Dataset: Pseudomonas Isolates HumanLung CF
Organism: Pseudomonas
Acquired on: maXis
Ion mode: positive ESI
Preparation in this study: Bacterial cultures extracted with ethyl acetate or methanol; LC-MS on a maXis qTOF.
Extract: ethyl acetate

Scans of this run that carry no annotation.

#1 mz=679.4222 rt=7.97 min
peak 133.1081 5,
peak 191.1026 4,
peak 191.1783 5,
peak 234.9256 4,
peak 307.8539 4,
peak 347.0820 4,
peak 358.1521 4,
peak 395.3192 4,
peak 401.2356 4,
peak 427.2632 4,
peak 444.1282 5,
peak 464.7833 4,
peak 490.2420 7,
peak 496.3093 4,
peak 507.8202 5,
peak 533.1199 4,
peak 535.4686 27,
peak 536.4716 10,
peak 537.4680 4,
peak 540.7131 5,
peak 562.4031 6,
peak 575.6878 4,
peak 588.1235 5,
peak 602.4146 5,
peak 605.2797 4,
peak 642.3881 4,
peak 651.2442 4,
peak 661.4433 4,
peak 663.4725 4,
peak 665.4487 5,
peak 675.8386 4,
peak 676.2007 4,
peak 676.4772 5,
peak 677.3963 13,
peak 677.4827 5,
peak 679.4155 100

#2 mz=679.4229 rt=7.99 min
peak 95.0996 4,
peak 135.1104 3,
peak 146.0907 5,
peak 235.1146 3,
peak 270.9774 6,
peak 314.8931 3,
peak 332.9684 3,
peak 354.2616 4,
peak 394.8800 3,
peak 399.2094 3,
peak 415.2450 4,
peak 452.4268 4,
peak 474.9398 6,
peak 478.7980 4,
peak 484.0455 3,
peak 495.2768 5,
peak 496.2731 3,
peak 500.6892 3,
peak 529.3088 4,
peak 535.4713 28,
peak 536.4755 4,
peak 537.4766 4,
peak 547.5167 3,
peak 551.3253 3,
peak 579.5082 4,
peak 591.1283 3,
peak 638.3800 4,
peak 643.3110 3,
peak 663.4594 7,
peak 664.4565 3,
peak 668.6830 4,
peak 676.3911 4,
peak 676.4858 9,
peak 677.3986 13,
peak 677.4806 4,
peak 679.4164 100

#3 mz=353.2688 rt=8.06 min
peak 90.9852 10,
peak 97.0441 9,
peak 142.0074 9,
peak 160.1387 13,
peak 172.0719 16,
peak 185.0887 9,
peak 188.0591 10,
peak 211.2258 11,
peak 214.1099 9,
peak 218.1714 10,
peak 220.9354 8,
peak 238.0314 10,
peak 251.0830 10,
peak 259.0268 10,
peak 285.9944 8,
peak 287.2104 10,
peak 295.1857 11,
peak 295.7568 11,
peak 306.1181 8,
peak 311.1866 13,
peak 313.0074 9,
peak 313.2046 11,
peak 313.2856 9,
peak 319.2975 8,
peak 321.3201 9,
peak 329.1964 8,
peak 334.9650 8,
peak 335.7958 10,
peak 336.3283 8,
peak 338.3416 22,
peak 349.8606 12,
peak 351.1890 10,
peak 351.2501 9,
peak 353.2662 100

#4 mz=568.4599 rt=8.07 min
peak 168.0791 11,
peak 266.1554 11,
peak 298.3107 12,
peak 299.3150 10,
peak 300.0865 17,
peak 301.0960 15,
peak 313.0952 45,
peak 327.1129 8,
peak 329.0873 9,
peak 338.1014 8,
peak 339.1100 13,
peak 340.1198 8,
peak 341.1277 9,
peak 353.1323 10,
peak 365.1242 10,
peak 367.1466 10,
peak 395.1763 10,
peak 401.1952 12,
peak 411.2077 32,
peak 412.2115 17,
peak 423.2051 21,
peak 425.2160 10,
peak 427.2017 10,
peak 437.2224 27,
peak 439.2374 12,
peak 450.2336 8,
peak 451.2325 12,
peak 465.2494 32,
peak 507.3016 9,
peak 519.3298 11,
peak 535.3318 55,
peak 536.3384 13,
peak 537.3448 8,
peak 553.3420 100,
peak 554.3464 34,
peak 568.4570 23

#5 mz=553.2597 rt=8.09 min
peak 155.0600 8,
peak 173.0739 9,
peak 200.7944 10,
peak 247.2388 10,
peak 266.2332 10,
peak 272.2172 11,
peak 279.1015 7,
peak 286.1424 7,
peak 289.7719 10,
peak 294.1917 7,
peak 297.7447 8,
peak 299.1880 14,
peak 301.1982 10,
peak 311.1936 8,
peak 353.2815 12,
peak 355.1501 7,
peak 393.1624 9,
peak 419.1876 8,
peak 428.7536 8,
peak 520.5797 8,
peak 539.3642 14,
peak 540.3607 8,
peak 548.9849 8,
peak 550.3423 9,
peak 551.3520 14,
peak 551.5033 8,
peak 553.2531 100

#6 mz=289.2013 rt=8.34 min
peak 65.9662 16,
peak 102.9408 17,
peak 108.0392 15,
peak 132.0431 16,
peak 142.0432 15,
peak 146.0574 16,
peak 156.1970 16,
peak 160.1330 54,
peak 167.0598 17,
peak 167.1730 17,
peak 168.0720 17,
peak 171.0697 16,
peak 175.0625 47,
peak 176.0667 16,
peak 186.0755 17,
peak 186.8988 17,
peak 187.0648 21,
peak 188.0735 14,
peak 212.1003 18,
peak 242.1319 20,
peak 245.1039 17,
peak 258.1472 17,
peak 259.1584 17,
peak 283.1887 18,
peak 286.1796 24,
peak 287.1831 100,
peak 287.6897 33,
peak 289.1988 39

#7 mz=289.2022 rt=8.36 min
peak 104.0499 9,
peak 115.0783 12,
peak 146.0632 9,
peak 150.0491 12,
peak 151.0481 13,
peak 158.1188 12,
peak 165.0726 13,
peak 175.0621 54,
peak 176.0683 28,
peak 184.0777 10,
peak 198.0858 9,
peak 201.8927 13,
peak 203.0847 10,
peak 209.0827 9,
peak 213.0748 10,
peak 218.1201 9,
peak 218.9554 10,
peak 220.9354 11,
peak 225.7853 9,
peak 242.0976 9,
peak 245.1162 10,
peak 263.1613 9,
peak 269.1011 10,
peak 272.1582 11,
peak 273.2155 29,
peak 286.6834 28,
peak 287.1059 11,
peak 287.1870 100,
peak 287.6904 33,
peak 289.2015 30

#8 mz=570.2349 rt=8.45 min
peak 182.0569 15,
peak 196.0753 27,
peak 258.1855 17,
peak 266.1530 31,
peak 268.1714 14,
peak 285.1014 17,
peak 288.1900 15,
peak 300.0894 26,
peak 301.0933 31,
peak 313.0962 54,
peak 314.1052 15,
peak 327.1186 16,
peak 339.1092 24,
peak 340.1179 26,
peak 341.1273 42,
peak 351.1101 20,
peak 353.1323 14,
peak 367.1392 16,
peak 379.1465 15,
peak 393.1668 17,
peak 411.2083 52,
peak 413.2178 14,
peak 423.2014 26,
peak 429.2119 24,
peak 439.2302 14,
peak 465.2466 18,
peak 481.2829 14,
peak 535.3314 58,
peak 536.3329 34,
peak 537.3450 94,
peak 538.3458 35,
peak 553.3384 46,
peak 554.3441 31,
peak 555.3582 100,
peak 556.3594 20,
peak 570.2354 31

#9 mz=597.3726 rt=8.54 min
peak 258.9785 5,
peak 295.0815 5,
peak 301.0956 5,
peak 312.0837 7,
peak 313.0946 20,
peak 322.0663 7,
peak 325.1244 6,
peak 329.0943 9,
peak 337.0990 5,
peak 338.0923 6,
peak 339.0697 5,
peak 339.1094 6,
peak 345.0944 4,
peak 353.1287 8,
peak 367.1494 7,
peak 395.1623 5,
peak 396.1874 5,
peak 411.2045 9,
peak 423.2154 4,
peak 424.2045 7,
peak 425.2151 5,
peak 433.1854 5,
peak 437.2230 7,
peak 451.2261 6,
peak 455.2311 5,
peak 463.2315 5,
peak 478.2569 8,
peak 491.2660 5,
peak 492.2682 6,
peak 561.3455 9,
peak 562.3448 9,
peak 579.3580 33,
peak 580.3594 14,
peak 581.3699 5,
peak 595.3706 16,
peak 597.3671 100

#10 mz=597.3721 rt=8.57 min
peak 183.0639 4,
peak 239.2392 4,
peak 300.0858 4,
peak 301.1026 5,
peak 301.2055 4,
peak 312.0894 5,
peak 313.0983 9,
peak 314.0972 4,
peak 322.0697 5,
peak 327.1094 7,
peak 329.0890 8,
peak 339.1065 8,
peak 351.1085 4,
peak 354.1305 4,
peak 382.1498 4,
peak 410.1974 5,
peak 411.2024 7,
peak 412.2126 5,
peak 423.2046 4,
peak 427.2099 4,
peak 437.2176 13,
peak 438.2226 4,
peak 463.2377 5,
peak 464.2317 4,
peak 477.2557 7,
peak 491.2659 11,
peak 505.2808 7,
peak 561.3398 8,
peak 562.3477 8,
peak 563.3608 4,
peak 579.3562 28,
peak 580.3616 12,
peak 581.3731 5,
peak 595.3520 27,
peak 595.4404 5,
peak 597.3684 100

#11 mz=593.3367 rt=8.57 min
peak 158.9666 33,
peak 170.0560 39,
peak 182.0633 30,
peak 196.0724 46,
peak 263.1094 31,
peak 295.2129 39,
peak 301.0915 31,
peak 312.0842 47,
peak 313.0952 93,
peak 313.2067 30,
peak 316.0312 34,
peak 322.0742 48,
peak 323.1200 36,
peak 325.0937 43,
peak 331.2209 31,
peak 337.0950 60,
peak 339.0759 58,
peak 353.1295 58,
peak 393.1638 36,
peak 394.1137 31,
peak 395.1967 31,
peak 412.2057 38,
peak 419.2041 30,
peak 455.2385 38,
peak 465.2469 31,
peak 477.2603 34,
peak 483.2320 31,
peak 491.2639 39,
peak 509.3101 36,
peak 561.3400 43,
peak 562.2901 30,
peak 566.1182 32,
peak 566.5538 32,
peak 579.3521 100,
peak 591.4260 40,
peak 593.3320 46

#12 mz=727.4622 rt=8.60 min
peak 149.1320 9,
peak 164.0145 10,
peak 233.2274 11,
peak 264.2794 9,
peak 302.0071 11,
peak 339.2944 12,
peak 341.3315 9,
peak 358.6689 9,
peak 377.1965 8,
peak 452.3051 11,
peak 460.1545 10,
peak 482.2578 9,
peak 483.2196 9,
peak 503.5170 10,
peak 524.8608 9,
peak 551.5063 8,
peak 561.5882 9,
peak 566.8957 9,
peak 589.5167 12,
peak 589.6165 9,
peak 590.5541 8,
peak 590.9410 9,
peak 601.4346 9,
peak 620.4962 8,
peak 629.4296 9,
peak 659.2910 10,
peak 660.3104 8,
peak 664.4363 9,
peak 685.4322 100,
peak 686.4375 67,
peak 687.4379 24,
peak 688.4623 17,
peak 724.4865 13,
peak 725.4319 8,
peak 725.5023 10,
peak 727.4601 43

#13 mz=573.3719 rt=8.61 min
peak 196.0749 4,
peak 210.0855 5,
peak 266.1602 5,
peak 270.1846 10,
peak 271.0766 4,
peak 300.0899 5,
peak 301.0944 8,
peak 302.1012 4,
peak 313.0964 16,
peak 314.1007 5,
peak 317.0881 9,
peak 327.1173 5,
peak 341.1299 7,
peak 355.1414 8,
peak 370.1574 4,
peak 385.1837 4,
peak 411.2055 11,
peak 413.2233 11,
peak 427.2401 15,
peak 429.2115 7,
peak 439.2418 8,
peak 467.2741 5,
peak 481.2801 4,
peak 531.3005 4,
peak 535.3293 6,
peak 536.3329 6,
peak 537.3452 35,
peak 538.3477 14,
peak 553.3476 6,
peak 554.3425 4,
peak 555.3577 61,
peak 556.3608 22,
peak 557.3597 7,
peak 570.3038 6,
peak 571.3510 10,
peak 573.3681 100

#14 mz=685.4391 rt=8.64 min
peak 113.9627 5,
peak 149.0203 5,
peak 183.0643 4,
peak 219.2060 4,
peak 225.0507 4,
peak 271.1485 5,
peak 300.0050 4,
peak 301.0847 4,
peak 337.2744 4,
peak 348.1883 5,
peak 382.9919 4,
peak 384.2311 4,
peak 397.3719 5,
peak 405.1117 5,
peak 429.0839 5,
peak 429.7436 5,
peak 440.2172 5,
peak 467.0132 6,
peak 535.3146 4,
peak 540.3580 4,
peak 545.3693 5,
peak 547.4691 22,
peak 548.1328 4,
peak 548.4656 6,
peak 553.3812 5,
peak 554.2521 4,
peak 599.1435 4,
peak 602.2841 4,
peak 615.0022 4,
peak 661.1837 4,
peak 666.4330 4,
peak 670.2394 4,
peak 682.6486 5,
peak 683.4307 26,
peak 683.8500 4,
peak 685.4364 100

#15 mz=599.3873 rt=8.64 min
peak 266.1545 14,
peak 270.1837 14,
peak 300.0868 37,
peak 313.0980 25,
peak 317.0902 17,
peak 318.1080 13,
peak 323.0797 16,
peak 325.0957 12,
peak 327.1105 12,
peak 329.0864 16,
peak 337.0954 12,
peak 339.1109 13,
peak 340.1223 12,
peak 352.1161 12,
peak 367.1478 16,
peak 383.1746 15,
peak 411.2075 13,
peak 437.2227 18,
peak 438.2250 12,
peak 439.2358 21,
peak 455.2227 13,
peak 465.2519 21,
peak 466.2609 12,
peak 477.2540 11,
peak 505.2905 13,
peak 561.3475 14,
peak 562.3468 19,
peak 563.3631 26,
peak 564.3702 16,
peak 579.3604 36,
peak 580.3560 21,
peak 581.3751 27,
peak 582.3741 24,
peak 596.3560 22,
peak 597.3694 68,
peak 599.3831 100

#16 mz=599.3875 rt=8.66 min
peak 294.1883 7,
peak 299.0812 7,
peak 300.0869 11,
peak 301.0934 13,
peak 301.2118 6,
peak 302.0970 8,
peak 313.0946 16,
peak 327.1084 6,
peak 329.0887 9,
peak 339.1103 11,
peak 341.1285 6,
peak 342.1298 9,
peak 352.1108 6,
peak 353.1343 8,
peak 365.1257 6,
peak 381.1705 6,
peak 424.2085 6,
peak 425.2155 7,
peak 429.2062 8,
peak 439.2408 10,
peak 449.2157 7,
peak 463.9476 6,
peak 477.2479 6,
peak 561.3450 9,
peak 562.3445 11,
peak 563.3625 13,
peak 565.3693 6,
peak 579.3618 18,
peak 580.3575 18,
peak 581.3740 28,
peak 581.4551 7,
peak 582.3773 11,
peak 596.3546 7,
peak 596.3807 11,
peak 597.3693 62,
peak 599.3833 100

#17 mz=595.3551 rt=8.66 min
peak 99.0477 21,
peak 222.0873 19,
peak 237.1174 20,
peak 295.1917 18,
peak 300.0913 18,
peak 313.0983 100,
peak 317.0881 19,
peak 322.0677 49,
peak 329.0881 26,
peak 335.0759 22,
peak 339.0683 25,
peak 339.1071 25,
peak 341.1238 19,
peak 354.1010 19,
peak 355.1426 31,
peak 364.4189 19,
peak 382.1585 26,
peak 411.2122 27,
peak 412.3637 20,
peak 421.1968 29,
peak 423.1991 27,
peak 427.2494 18,
peak 436.2139 26,
peak 439.2353 23,
peak 455.1909 18,
peak 456.2315 18,
peak 486.5532 21,
peak 491.2779 21,
peak 551.4399 21,
peak 561.3386 33,
peak 562.3438 23,
peak 563.3615 69,
peak 579.3688 45,
peak 580.5391 18,
peak 581.3691 34,
peak 595.3533 78

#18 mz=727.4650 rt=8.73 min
peak 120.9628 10,
peak 137.1231 5,
peak 140.1098 6,
peak 164.0062 7,
peak 166.0966 7,
peak 184.0735 13,
peak 187.0345 5,
peak 233.9752 6,
peak 241.1727 6,
peak 265.2504 5,
peak 290.1005 7,
peak 309.2521 6,
peak 311.1790 5,
peak 316.2330 5,
peak 327.2678 5,
peak 440.4545 6,
peak 444.2417 5,
peak 463.2449 6,
peak 543.4744 6,
peak 551.5098 6,
peak 561.4858 8,
peak 583.4863 5,
peak 589.5113 11,
peak 677.3761 5,
peak 685.3274 7,
peak 685.4319 100,
peak 686.4332 62,
peak 686.5259 8,
peak 687.4363 11,
peak 703.4587 5,
peak 709.1313 5,
peak 724.5089 7,
peak 725.2196 5,
peak 725.4256 6,
peak 725.4731 9,
peak 727.4601 34

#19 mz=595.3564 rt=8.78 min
peak 214.0633 6,
peak 270.1824 7,
peak 295.1944 7,
peak 301.0962 11,
peak 301.2224 7,
peak 313.0973 9,
peak 315.1725 5,
peak 322.0655 20,
peak 323.0670 8,
peak 336.1754 7,
peak 339.0735 16,
peak 341.1239 6,
peak 355.1426 5,
peak 367.1453 11,
peak 393.1534 8,
peak 395.1785 6,
peak 410.1929 7,
peak 411.1953 7,
peak 413.2194 8,
peak 424.2132 7,
peak 437.2261 7,
peak 438.2253 7,
peak 439.2392 8,
peak 443.2526 6,
peak 457.2547 8,
peak 465.2574 8,
peak 479.2674 7,
peak 491.2786 6,
peak 538.4349 6,
peak 561.3429 9,
peak 562.3488 8,
peak 563.3594 27,
peak 579.3630 18,
peak 581.3726 26,
peak 582.3702 7,
peak 595.3544 100

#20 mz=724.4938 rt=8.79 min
peak 120.9768 6,
peak 145.9970 7,
peak 164.0108 5,
peak 175.1348 5,
peak 211.1997 5,
peak 226.9497 6,
peak 248.2065 6,
peak 339.0778 6,
peak 362.2571 6,
peak 364.3125 6,
peak 365.2360 6,
peak 372.2238 5,
peak 381.2994 5,
peak 388.8426 5,
peak 395.2680 5,
peak 456.2315 5,
peak 463.1979 5,
peak 495.2685 5,
peak 550.4824 6,
peak 552.5045 7,
peak 563.5035 5,
peak 579.3987 6,
peak 583.4623 7,
peak 585.4634 5,
peak 602.4932 5,
peak 614.3009 6,
peak 655.2563 7,
peak 663.4461 5,
peak 682.5236 5,
peak 685.1921 5,
peak 685.4343 100,
peak 686.1367 7,
peak 686.4409 53,
peak 687.4337 17,
peak 721.4449 5,
peak 722.5042 5

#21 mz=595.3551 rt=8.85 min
peak 146.0837 5,
peak 296.2055 6,
peak 299.0855 7,
peak 300.0911 8,
peak 313.0990 14,
peak 314.1003 6,
peak 322.0702 31,
peak 323.0704 8,
peak 335.0762 6,
peak 336.1727 8,
peak 337.0954 8,
peak 337.1720 8,
peak 339.0725 10,
peak 405.1697 5,
peak 410.1952 7,
peak 411.2058 14,
peak 413.2292 7,
peak 427.2475 5,
peak 435.2135 5,
peak 439.2378 9,
peak 449.2231 5,
peak 451.1915 7,
peak 463.2455 6,
peak 465.2555 8,
peak 477.2461 6,
peak 507.2986 7,
peak 561.3431 15,
peak 562.3487 17,
peak 563.3611 16,
peak 578.3510 6,
peak 579.3622 15,
peak 580.3600 7,
peak 581.3738 31,
peak 582.3664 8,
peak 593.3776 7,
peak 595.3510 100

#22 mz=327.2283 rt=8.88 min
peak 137.1280 5,
peak 146.0670 5,
peak 176.0209 5,
peak 183.0966 7,
peak 185.0131 4,
peak 195.0787 5,
peak 217.9969 6,
peak 237.1116 5,
peak 245.0852 7,
peak 247.2329 6,
peak 257.1380 6,
peak 260.0977 4,
peak 265.2491 5,
peak 266.2595 10,
peak 267.2641 6,
peak 283.2623 11,
peak 285.2733 4,
peak 297.2098 4,
peak 298.0130 4,
peak 304.2034 5,
peak 313.2090 3,
peak 321.6880 6,
peak 324.2804 4,
peak 325.1622 5,
peak 325.2772 8,
peak 325.3167 5,
peak 327.2256 100

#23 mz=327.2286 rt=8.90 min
peak 123.1157 5,
peak 126.9377 5,
peak 135.1107 5,
peak 136.1186 5,
peak 143.0290 5,
peak 146.0670 6,
peak 147.0811 5,
peak 153.1287 5,
peak 158.9594 6,
peak 163.0263 5,
peak 165.1596 5,
peak 168.1468 6,
peak 174.9929 6,
peak 175.0640 7,
peak 178.1641 5,
peak 195.0703 5,
peak 201.0880 6,
peak 210.1834 5,
peak 229.1223 6,
peak 255.1319 6,
peak 257.2433 5,
peak 262.0524 8,
peak 283.1685 5,
peak 283.2656 6,
peak 285.0634 6,
peak 285.2830 9,
peak 314.0365 6,
peak 321.2099 5,
peak 323.1134 5,
peak 324.1371 5,
peak 325.1301 5,
peak 325.1552 5,
peak 325.2126 5,
peak 325.2736 6,
peak 325.3148 5,
peak 327.2271 100

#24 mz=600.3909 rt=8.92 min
peak 196.0748 10,
peak 286.1049 8,
peak 298.1057 7,
peak 299.0924 7,
peak 300.0880 10,
peak 301.0942 20,
peak 301.2127 9,
peak 313.0974 29,
peak 314.1020 11,
peak 323.0695 7,
peak 323.1221 7,
peak 327.1100 8,
peak 327.2231 7,
peak 328.1110 7,
peak 329.1268 8,
peak 339.1083 11,
peak 339.2227 9,
peak 341.1245 10,
peak 342.1245 8,
peak 411.2081 7,
peak 437.2221 7,
peak 438.2233 8,
peak 439.2393 35,
peak 440.2350 10,
peak 465.2513 7,
peak 561.3422 13,
peak 562.3483 10,
peak 563.3605 31,
peak 564.3655 18,
peak 580.3551 12,
peak 581.3749 92,
peak 582.3750 46,
peak 596.4046 7,
peak 597.3574 22,
peak 598.3698 16,
peak 600.3869 100

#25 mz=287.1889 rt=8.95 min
peak 61.0205 3,
peak 83.1198 4,
peak 106.0842 3,
peak 120.0443 4,
peak 150.0567 3,
peak 151.0479 3,
peak 152.8309 3,
peak 158.0600 4,
peak 159.0471 3,
peak 160.1304 3,
peak 171.0671 3,
peak 173.0637 4,
peak 174.9218 4,
peak 175.0649 5,
peak 177.1711 3,
peak 177.2002 3,
peak 186.0535 6,
peak 189.0784 3,
peak 221.9482 3,
peak 229.1162 3,
peak 239.0488 3,
peak 247.0295 3,
peak 270.1925 3,
peak 278.1888 3,
peak 279.7903 3,
peak 285.2078 3,
peak 285.2819 4,
peak 287.1870 100

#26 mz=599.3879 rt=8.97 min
peak 285.0991 7,
peak 299.0749 4,
peak 300.0848 16,
peak 301.0930 9,
peak 303.1005 4,
peak 309.0948 7,
peak 313.0969 11,
peak 314.0956 10,
peak 321.2109 6,
peak 326.1073 5,
peak 327.1071 8,
peak 339.1042 5,
peak 341.1298 12,
peak 357.2286 9,
peak 373.1765 4,
peak 411.1986 5,
peak 412.2181 5,
peak 427.2333 5,
peak 428.2329 5,
peak 438.2283 7,
peak 439.2348 17,
peak 463.1976 9,
peak 465.2525 7,
peak 561.3732 4,
peak 562.3495 9,
peak 563.3599 20,
peak 564.3602 8,
peak 565.3760 6,
peak 580.3595 5,
peak 581.3723 35,
peak 582.3736 15,
peak 596.3497 7,
peak 596.3921 9,
peak 597.3252 6,
peak 597.3760 10,
peak 599.3829 100

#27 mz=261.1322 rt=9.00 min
peak 90.8808 3,
peak 130.0632 4,
peak 130.9978 4,
peak 132.9843 3,
peak 133.0485 4,
peak 145.0825 3,
peak 156.0774 4,
peak 160.8511 4,
peak 163.9674 4,
peak 175.0611 21,
peak 176.0681 5,
peak 176.1104 3,
peak 177.0649 3,
peak 189.0789 4,
peak 194.9422 4,
peak 197.9568 3,
peak 198.1080 4,
peak 200.1379 4,
peak 202.1216 3,
peak 241.2437 3,
peak 245.1876 3,
peak 245.9515 4,
peak 253.7192 3,
peak 257.0610 5,
peak 258.1116 3,
peak 259.0775 7,
peak 259.1152 7,
peak 261.1313 100

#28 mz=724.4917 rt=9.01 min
peak 149.1293 5,
peak 158.9566 6,
peak 177.0966 6,
peak 301.2257 6,
peak 306.2503 5,
peak 316.0843 4,
peak 339.1583 5,
peak 339.2939 6,
peak 341.0370 5,
peak 352.1263 5,
peak 368.3796 5,
peak 437.8776 5,
peak 440.2457 5,
peak 500.7431 5,
peak 517.8728 5,
peak 552.5381 5,
peak 561.4883 5,
peak 565.7774 6,
peak 571.3519 5,
peak 578.5559 4,
peak 579.5260 15,
peak 580.5346 6,
peak 592.4405 5,
peak 604.8884 5,
peak 628.9445 5,
peak 656.1579 5,
peak 683.4534 5,
peak 684.2599 5,
peak 685.4342 100,
peak 686.3433 6,
peak 686.4393 39,
peak 693.0735 5,
peak 703.4268 6,
peak 721.4767 5,
peak 721.5483 5,
peak 724.4881 9

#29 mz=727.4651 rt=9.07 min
peak 121.0950 3,
peak 163.1507 4,
peak 168.1415 3,
peak 184.0723 3,
peak 216.9111 3,
peak 237.2339 4,
peak 238.2248 3,
peak 265.2537 4,
peak 275.0841 3,
peak 280.2795 3,
peak 321.2025 4,
peak 322.2195 4,
peak 338.3382 3,
peak 345.1982 5,
peak 350.2068 4,
peak 360.1623 4,
peak 368.1775 4,
peak 378.2093 4,
peak 388.0740 3,
peak 391.1688 3,
peak 420.3128 3,
peak 428.8814 4,
peak 454.2491 4,
peak 510.9192 3,
peak 589.5146 13,
peak 590.5228 5,
peak 641.3403 4,
peak 684.8433 3,
peak 685.4364 100,
peak 686.4363 39,
peak 687.4373 17,
peak 688.4774 3,
peak 703.4547 3,
peak 724.4839 3,
peak 725.4742 4,
peak 727.4591 24

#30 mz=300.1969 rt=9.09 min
peak 157.0510 4,
peak 159.0523 4,
peak 164.0646 4,
peak 170.0564 4,
peak 175.1431 4,
peak 182.0572 4,
peak 198.0905 4,
peak 210.0883 4,
peak 213.0809 4,
peak 238.1239 4,
peak 238.1515 4,
peak 241.1423 4,
peak 244.0803 4,
peak 250.1448 4,
peak 254.1541 4,
peak 257.2424 8,
peak 258.1477 7,
peak 263.1682 4,
peak 265.1539 4,
peak 270.1764 7,
peak 272.1629 12,
peak 279.1707 19,
peak 291.1872 7,
peak 297.1208 4,
peak 298.3123 7,
peak 300.1960 100

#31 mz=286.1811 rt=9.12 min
peak 63.8837 12,
peak 104.0460 14,
peak 114.9738 11,
peak 117.0418 13,
peak 117.0892 14,
peak 119.1152 13,
peak 121.0820 12,
peak 129.0831 12,
peak 142.1451 18,
peak 144.0922 12,
peak 147.0663 15,
peak 151.1360 14,
peak 153.9275 12,
peak 159.0697 18,
peak 163.1483 12,
peak 173.0794 11,
peak 175.0642 38,
peak 176.0658 11,
peak 186.0532 21,
peak 187.0457 11,
peak 188.0684 28,
peak 189.0768 16,
peak 202.0965 12,
peak 215.0953 12,
peak 215.9892 13,
peak 220.9326 13,
peak 245.0291 13,
peak 245.1848 12,
peak 248.2350 24,
peak 249.2454 11,
peak 253.1937 12,
peak 266.2529 26,
peak 268.2925 12,
peak 269.2613 11,
peak 284.2930 11,
peak 286.1784 100

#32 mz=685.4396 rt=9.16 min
peak 101.0938 2,
peak 147.0712 3,
peak 220.9353 3,
peak 226.9497 3,
peak 253.1491 2,
peak 262.2506 2,
peak 263.2516 3,
peak 301.9861 2,
peak 313.0919 3,
peak 358.3332 3,
peak 401.2439 2,
peak 415.8052 2,
peak 419.4280 2,
peak 463.1979 2,
peak 478.9075 2,
peak 482.1568 2,
peak 497.2819 2,
peak 498.8972 2,
peak 507.8654 3,
peak 547.4628 5,
peak 554.2748 3,
peak 559.5901 3,
peak 575.3398 2,
peak 598.9597 2,
peak 622.1074 3,
peak 635.6890 2,
peak 638.1747 2,
peak 651.1374 2,
peak 661.3773 3,
peak 663.4666 3,
peak 681.5045 5,
peak 683.3497 2,
peak 683.4371 23,
peak 683.5071 2,
peak 683.6475 2,
peak 685.4346 100

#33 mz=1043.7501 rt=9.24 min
peak 134.9972 5,
peak 167.0416 4,
peak 242.9279 5,
peak 271.9875 6,
peak 377.2927 5,
peak 378.2711 5,
peak 383.2182 5,
peak 384.2267 5,
peak 385.1438 6,
peak 418.8496 4,
peak 430.9088 5,
peak 460.1839 4,
peak 463.2083 5,
peak 498.9239 5,
peak 607.7695 5,
peak 611.2620 4,
peak 611.8377 5,
peak 660.3492 5,
peak 675.9891 6,
peak 681.0319 5,
peak 684.9786 5,
peak 685.4342 100,
peak 685.5230 8,
peak 685.6036 6,
peak 686.1039 5,
peak 686.4363 52,
peak 686.8232 4,
peak 687.4456 12,
peak 689.4068 4,
peak 694.4836 5,
peak 711.5283 5,
peak 790.1183 6,
peak 804.5233 6,
peak 976.5652 5,
peak 999.3729 5,
peak 1043.7574 7

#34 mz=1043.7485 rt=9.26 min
peak 158.9604 9,
peak 204.0100 6,
peak 255.9298 6,
peak 280.8960 9,
peak 322.1837 6,
peak 323.0342 6,
peak 383.2444 6,
peak 383.3107 6,
peak 385.1359 6,
peak 385.2218 6,
peak 385.2960 5,
peak 386.3082 7,
peak 407.3242 6,
peak 463.2192 7,
peak 466.8749 5,
peak 491.6530 6,
peak 615.9145 5,
peak 682.1382 7,
peak 683.6461 6,
peak 684.7338 7,
peak 685.4323 100,
peak 685.5775 6,
peak 686.4353 40,
peak 686.8231 7,
peak 687.3395 7,
peak 687.4388 11,
peak 688.4823 8,
peak 709.4227 6,
peak 728.4584 7,
peak 763.5173 7,
peak 774.5304 6,
peak 856.8794 6,
peak 859.8465 7,
peak 896.6680 6,
peak 906.8396 6,
peak 912.8267 9

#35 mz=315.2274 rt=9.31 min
peak 135.1151 4,
peak 137.1324 5,
peak 154.0606 5,
peak 157.0458 5,
peak 163.1176 5,
peak 171.0642 6,
peak 172.0754 6,
peak 175.0599 8,
peak 189.0699 5,
peak 212.1028 4,
peak 234.1365 5,
peak 234.8830 4,
peak 239.8274 6,
peak 240.7341 5,
peak 258.2331 4,
peak 269.1532 6,
peak 277.1006 4,
peak 285.1738 5,
peak 291.1689 5,
peak 292.1777 6,
peak 293.1823 5,
peak 301.1084 5,
peak 309.1086 6,
peak 313.0943 5,
peak 313.2068 23,
peak 313.3473 5,
peak 313.7188 6,
peak 315.2229 100

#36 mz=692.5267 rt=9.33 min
peak 91.0535 3,
peak 109.1012 3,
peak 135.1221 3,
peak 147.1171 3,
peak 152.1526 3,
peak 178.9976 3,
peak 184.8911 3,
peak 217.1044 3,
peak 239.2330 6,
peak 265.0981 3,
peak 282.2790 7,
peak 284.2889 3,
peak 290.1581 3,
peak 295.2676 3,
peak 313.2708 5,
peak 326.7785 3,
peak 339.1548 4,
peak 413.3704 3,
peak 430.9069 3,
peak 495.2599 3,
peak 495.2807 3,
peak 496.8018 3,
peak 547.4652 4,
peak 549.4742 4,
peak 550.3080 3,
peak 550.8978 3,
peak 551.4084 3,
peak 551.4998 100,
peak 551.5986 3,
peak 552.5067 34,
peak 553.5024 4,
peak 554.5023 4,
peak 628.8648 3,
peak 650.8530 3,
peak 663.4438 4,
peak 692.5189 22

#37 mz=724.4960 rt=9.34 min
peak 120.9668 6,
peak 123.1155 5,
peak 164.0032 5,
peak 166.1696 7,
peak 176.9934 5,
peak 177.0887 5,
peak 178.0910 5,
peak 270.1530 6,
peak 270.9745 5,
peak 294.9327 5,
peak 369.2394 4,
peak 371.8937 6,
peak 390.2052 5,
peak 435.3666 5,
peak 437.2451 5,
peak 447.4724 5,
peak 450.0646 7,
peak 519.4589 5,
peak 577.3220 5,
peak 579.5282 11,
peak 580.5290 6,
peak 598.0474 5,
peak 626.0539 5,
peak 659.4444 6,
peak 663.7279 6,
peak 679.9263 6,
peak 680.9435 5,
peak 685.4337 100,
peak 686.4357 35,
peak 687.4400 9,
peak 693.9750 5,
peak 706.3841 7,
peak 720.4458 7,
peak 722.5132 8,
peak 722.7708 5,
peak 724.4894 15

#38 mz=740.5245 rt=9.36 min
peak 109.1005 7,
peak 120.9653 36,
peak 124.1199 9,
peak 135.0089 6,
peak 158.9693 9,
peak 164.0059 28,
peak 167.9791 8,
peak 206.2100 6,
peak 220.9207 7,
peak 226.9527 7,
peak 239.2302 8,
peak 239.2517 9,
peak 247.2410 8,
peak 265.2479 9,
peak 265.9640 6,
peak 365.1107 7,
peak 381.2964 38,
peak 385.2464 7,
peak 386.2380 7,
peak 415.2070 8,
peak 441.2427 7,
peak 459.2456 7,
peak 467.1290 7,
peak 480.2454 7,
peak 561.8614 7,
peak 577.5181 14,
peak 578.5196 11,
peak 586.3451 6,
peak 599.5006 17,
peak 600.4974 25,
peak 602.5327 8,
peak 603.5391 10,
peak 736.4907 8,
peak 737.6024 10,
peak 738.4941 13,
peak 740.5172 100

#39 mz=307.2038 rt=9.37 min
peak 90.9777 8,
peak 92.9276 5,
peak 123.1200 8,
peak 219.9872 6,
peak 261.2476 6,
peak 267.0586 5,
peak 269.0685 7,
peak 285.1035 7,
peak 285.9810 7,
peak 300.0772 6,
peak 300.1186 6,
peak 305.1556 100

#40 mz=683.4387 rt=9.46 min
peak 120.9620 22,
peak 145.9962 21,
peak 164.0070 53,
peak 165.0290 13,
peak 176.9961 14,
peak 211.2030 15,
peak 252.8769 12,
peak 280.2660 12,
peak 307.1005 13,
peak 322.2087 11,
peak 331.8803 11,
peak 341.0113 12,
peak 341.2171 13,
peak 381.2760 15,
peak 387.1914 24,
peak 388.2032 19,
peak 416.2253 13,
peak 429.0783 14,
peak 430.9109 12,
peak 431.0844 14,
peak 437.8277 14,
peak 441.3067 12,
peak 495.2658 21,
peak 511.8728 13,
peak 523.4678 71,
peak 524.4719 24,
peak 545.4490 28,
peak 546.4538 19,
peak 551.3270 16,
peak 553.3242 13,
peak 643.4354 23,
peak 647.4210 13,
peak 659.7203 12,
peak 663.4549 16,
peak 664.4590 29,
peak 683.4320 100
